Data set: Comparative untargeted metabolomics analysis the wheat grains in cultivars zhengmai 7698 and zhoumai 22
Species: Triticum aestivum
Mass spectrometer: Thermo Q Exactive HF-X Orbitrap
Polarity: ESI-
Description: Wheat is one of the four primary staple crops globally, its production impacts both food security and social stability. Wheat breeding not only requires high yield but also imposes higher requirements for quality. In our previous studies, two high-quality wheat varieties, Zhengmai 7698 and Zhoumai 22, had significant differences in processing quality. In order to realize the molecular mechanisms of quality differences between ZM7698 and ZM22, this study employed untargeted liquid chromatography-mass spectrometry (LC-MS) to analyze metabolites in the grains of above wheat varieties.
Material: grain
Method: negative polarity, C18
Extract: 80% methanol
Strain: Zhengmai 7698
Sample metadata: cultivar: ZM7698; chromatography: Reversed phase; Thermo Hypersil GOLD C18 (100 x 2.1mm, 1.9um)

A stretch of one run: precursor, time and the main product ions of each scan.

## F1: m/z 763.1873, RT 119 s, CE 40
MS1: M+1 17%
     mass    I(rel)
-------------------
   53.403      1115
   60.037      1035
   62.382      1313
   64.571      1176
  216.842     10000
  300.999      2129

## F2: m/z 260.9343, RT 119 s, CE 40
     mass    I(rel)
-------------------
   71.013      2428
   78.958      4563
   93.034      2543
   96.969      2888
  119.050      4795
  126.949     10000
  128.036      2341
  129.014      2391
  170.940      6380
  173.004      3122
  181.052      9098
  214.931      3308
  216.995      5020

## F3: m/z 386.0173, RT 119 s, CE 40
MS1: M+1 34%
     mass    I(rel)
-------------------
  135.031      1633
  147.016      1455
  150.019      1510
  181.060      2126
  300.962      3579
  301.004     10000
  328.064      6626
  350.044      2542

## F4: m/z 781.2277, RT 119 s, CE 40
     mass    I(rel)
-------------------
   71.075      5752
   71.080      4141
   87.948      4529
  300.965     10000
  301.013      8042
  305.882      4492

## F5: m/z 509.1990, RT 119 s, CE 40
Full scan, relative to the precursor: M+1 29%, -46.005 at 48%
     mass    I(rel)
-------------------
   87.907       862
  121.152       864
  148.178       812
  162.848       823
  175.064       818
  215.013     10000
  300.971      1786
  301.009      1696
  337.105       852
  356.753       829
  368.341       839
  445.188      2079

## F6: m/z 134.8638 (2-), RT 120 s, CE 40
     mass    I(rel)
-------------------
   62.370      2010
   62.373      1587
   74.265      1227
   79.044      1448
  150.126      1293
  217.980     10000

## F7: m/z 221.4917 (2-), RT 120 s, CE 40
     mass    I(rel)
-------------------
   62.403      1146
   66.971       862
   71.013      1469
   72.928       964
   73.028       754
   85.029      1464
   87.008       849
   92.995      4131
  101.024       963
  113.002      3250
  113.024      1011
  161.045      1515
  174.919      1124
  192.930      3030
  203.022       930
  215.107     10000
  300.979      2029
  316.502       884

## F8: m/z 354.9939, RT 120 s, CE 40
     mass    I(rel)
-------------------
   80.964      1316
   94.892      1154
   99.925      2247
  111.009      5200
  128.035      2435
  179.969      1256
  260.980      1418
  263.107      1217
  300.990     10000
  307.369      1355
  354.993      8853

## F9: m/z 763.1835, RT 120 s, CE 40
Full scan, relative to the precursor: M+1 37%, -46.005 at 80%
     mass    I(rel)
-------------------
   53.070      5874
   74.944      5186
  174.809      5312
  300.966     10000
  301.024      9868
  310.007      5405
  392.701      5752

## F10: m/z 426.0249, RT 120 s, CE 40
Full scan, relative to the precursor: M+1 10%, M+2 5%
     mass    I(rel)
-------------------
   74.024       780
   78.958      4468
   96.959      8677
  128.035      2080
  134.048      1838
  143.047      2869
  158.926      2471
  160.008      1219
  210.885       662
  272.091       994
  300.999      3730
  306.077     10000
  328.057      5171
  426.022      6079

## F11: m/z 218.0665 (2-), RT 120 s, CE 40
     mass    I(rel)
-------------------
   62.420      1179
   83.013      1249
   86.002       611
   86.693       699
   98.024       823
  106.243       711
  172.062      1302
  174.078      2222
  189.842       772
  200.095       984
  214.234     10000
  214.260       880
  218.066      5767
  279.200       794
  300.973      1758
  337.293       840

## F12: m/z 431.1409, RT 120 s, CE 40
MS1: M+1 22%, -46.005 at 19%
     mass    I(rel)
-------------------
   59.924      1198
   73.902      1234
   89.023      7939
  266.775      1407
  300.988     10000
  341.113      2217
